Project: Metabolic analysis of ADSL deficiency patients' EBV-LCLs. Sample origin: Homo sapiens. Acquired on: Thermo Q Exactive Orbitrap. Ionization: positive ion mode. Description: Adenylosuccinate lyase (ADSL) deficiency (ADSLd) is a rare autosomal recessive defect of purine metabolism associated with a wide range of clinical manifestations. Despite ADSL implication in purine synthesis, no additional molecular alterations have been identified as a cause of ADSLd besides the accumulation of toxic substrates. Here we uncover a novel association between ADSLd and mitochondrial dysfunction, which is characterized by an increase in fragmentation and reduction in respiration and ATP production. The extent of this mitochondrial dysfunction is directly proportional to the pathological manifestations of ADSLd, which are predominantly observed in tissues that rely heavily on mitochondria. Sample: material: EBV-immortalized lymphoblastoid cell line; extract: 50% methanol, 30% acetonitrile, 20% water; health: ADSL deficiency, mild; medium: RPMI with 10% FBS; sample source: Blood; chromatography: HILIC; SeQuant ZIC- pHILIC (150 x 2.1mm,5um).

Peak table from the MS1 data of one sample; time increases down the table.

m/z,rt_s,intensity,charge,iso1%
90.091,692,6.0e5,-,-
105.042,692,4.0e5,-,-
160.181,692,1.8e5,-,-
125.107,692,1.7e5,-,-
161.092,692,1.2e5,-,-
408.368,692,1.2e5,-,-
72.081,692,1.1e5,-,-
103.087,692,1.0e5,-,-
350.987,692,9.6e4,-,-
241.144,692,9.5e4,-,-
228.269,692,8.7e4,-,-
221.138,692,8.3e4,-,-
117.102,692,7.5e4,-,-
191.081,692,7.4e4,-,-
226.107,692,7.3e4,-,-
270.181,694,1.2e5,-,-
149.100,694,1.2e5,-,-
228.084,694,1.1e5,-,-
348.990,694,1.1e5,-,-
158.173,694,1.1e5,-,-
276.107,694,9.5e4,-,-
309.138,695,1.4e5,-,-
560.079,695,1.3e5,-,-
175.108,695,9.6e4,-,-
406.203,695,8.7e4,-,-
212.078,695,8.5e4,-,-
325.043,696,2.3e5,-,-
234.067,696,1.3e5,-,-
318.900,696,7.1e4,-,-
212.128,697,1.8e5,-,-
226.068,697,1.4e5,-,-
136.097,697,8.9e4,-,-
262.104,697,7.2e4,-,-
405.199,699,3.6e5,-,-
236.081,699,1.7e5,-,-
212.065,699,1.3e5,-,-
425.044,699,1.2e5,-,-
275.103,700,7.4e5,-,-
203.053,700,6.3e5,1,10
244.079,700,4.8e5,-,-
234.065,700,1.6e5,-,-
234.089,700,1.4e5,-,-
301.071,700,1.2e5,-,-
380.337,700,1.1e5,-,-
212.077,700,1.1e5,-,-
269.111,700,1.1e5,-,-
300.037,700,9.0e4,-,-
212.181,700,7.2e4,-,-
138.055,701,6.3e5,-,-
405.009,701,2.5e5,-,-
140.068,701,1.5e5,-,-
209.069,701,1.2e5,-,-
89.107,701,1.0e5,-,-
512.415,701,7.6e4,-,-
210.113,701,7.1e4,-,-
422.036,702,6.2e5,-,-
674.034,702,3.1e5,1,19
144.066,702,2.6e5,-,-
219.134,702,7.2e4,-,-
652.053,704,5.2e5,1,24
298.097,704,2.1e5,-,-
250.093,704,1.4e5,-,-
178.107,704,8.0e4,-,-
164.136,704,7.9e4,-,-
95.024,704,7.3e4,-,-
193.095,705,7.0e5,1,12
132.077,705,3.8e5,-,-
168.066,705,2.3e5,-,-
184.084,705,1.2e5,-,-
96.044,705,9.2e4,-,-
220.118,705,9.1e4,-,-
261.145,705,8.9e4,-,-
183.110,706,4.1e5,-,-
482.405,706,1.5e5,-,-
162.984,706,9.9e4,-,-
290.161,706,9.3e4,-,-
227.139,706,8.6e4,-,-
182.118,706,8.4e4,-,-
249.144,706,8.4e4,-,-
168.102,706,7.8e4,-,-
89.071,707,1.5e5,-,-
292.103,707,1.4e5,-,-
256.175,707,1.2e5,-,-
335.158,707,1.2e5,-,-
212.010,707,8.2e4,-,-
354.285,707,8.1e4,-,-
225.084,707,7.5e4,-,-
255.095,707,7.4e4,-,-
154.044,707,7.4e4,-,-
129.102,709,8.0e5,1,9
126.055,709,3.7e5,-,-
161.128,709,2.6e5,-,-
239.148,709,2.4e5,-,-
152.047,709,2.3e5,-,-
127.050,709,2.3e5,-,-
114.066,709,2.1e5,-,-
142.086,709,1.8e5,-,-
274.092,709,1.5e5,-,-
213.123,709,1.5e5,-,-
304.300,709,1.3e5,-,-
217.069,709,1.3e5,-,-
271.166,709,1.1e5,-,-
208.128,709,1.1e5,-,-
240.170,709,1.0e5,-,-
237.170,709,9.8e4,-,-
126.137,709,8.3e4,-,-
220.182,709,8.2e4,-,-
339.621,709,8.0e4,-,-
185.117,709,7.9e4,-,-
254.139,709,7.8e4,-,-
125.038,709,7.1e4,-,-
168.946,710,4.1e5,-,-
324.059,710,3.2e5,-,-
615.154,710,2.5e5,-,-
202.107,710,2.0e5,-,-
313.176,710,2.0e5,-,-
139.050,710,1.6e5,-,-
199.108,710,1.2e5,-,-
236.149,710,1.1e5,-,-
147.113,710,1.0e5,-,-
225.123,710,1.0e5,-,-
520.332,710,8.7e4,-,-
118.082,710,8.6e4,-,-
172.110,710,8.5e4,-,-
430.071,710,8.2e4,-,-
214.069,710,7.8e4,-,-
296.918,711,1.0e5,-,-
198.185,711,9.3e4,-,-
158.118,711,9.1e4,-,-
268.893,714,2.0e5,-,-
87.092,714,1.3e5,-,-
358.050,714,1.2e5,-,-
432.068,714,9.5e4,-,-
92.071,714,8.9e4,-,-
256.059,714,8.6e4,-,-
349.054,715,6.7e5,1,16
202.922,715,3.8e5,-,-
137.046,715,2.7e5,-,-
203.956,715,1.7e5,-,-
274.910,715,1.7e5,-,-
162.929,715,1.4e5,-,-
136.950,715,1.2e5,-,-
496.420,715,1.0e5,-,-
308.886,715,1.0e5,-,-
186.944,715,8.7e4,-,-
234.918,716,3.6e5,-,-
309.204,716,2.1e5,-,-
371.036,716,1.2e5,-,-
318.900,716,1.0e5,-,-
128.082,716,7.2e4,-,-
224.186,716,7.1e4,-,-
295.150,718,1.3e5,-,-
239.089,718,1.2e5,-,-
610.183,718,9.3e4,-,-
141.051,718,9.3e4,-,-
112.120,718,9.1e4,-,-
191.093,718,8.6e4,-,-
335.074,719,4.9e5,-,-
98.984,719,3.8e5,-,-
218.125,719,3.7e5,-,-
186.912,719,1.7e5,-,-
357.056,719,8.8e4,-,-
304.212,719,7.9e4,-,-
261.121,720,5.1e5,-,-
164.930,720,4.3e5,-,-
232.140,720,2.1e5,-,-
217.950,720,1.4e5,-,-
246.133,720,1.1e5,-,-
360.047,720,9.0e4,-,-
212.179,720,7.4e4,-,-
184.133,720,7.3e4,-,-
142.026,721,2.6e5,-,-
559.158,721,1.5e5,-,-
268.104,721,1.0e5,-,-
100.039,721,1.0e5,-,-
268.154,721,9.1e4,-,-
160.072,721,7.7e4,-,-
211.133,721,7.3e4,-,-
130.050,723,6.9e5,-,-
171.076,723,1.4e5,-,-
382.865,723,1.3e5,-,-
205.118,723,1.2e5,-,-
118.061,723,1.0e5,-,-
212.113,723,9.4e4,-,-
310.087,723,9.2e4,-,-
118.091,723,7.4e4,-,-
212.011,723,7.3e4,-,-
639.124,724,5.0e5,1,26
450.019,724,4.1e5,-,-
148.060,724,3.3e5,-,-
188.092,724,2.9e5,-,-
191.111,724,2.7e5,-,-
257.149,724,1.9e5,-,-
506.014,724,1.6e5,-,-
212.081,724,1.6e5,-,-
198.112,724,1.5e5,-,-
167.107,724,1.3e5,-,-
162.076,724,1.0e5,-,-
223.133,724,8.7e4,-,-
174.087,724,8.2e4,-,-
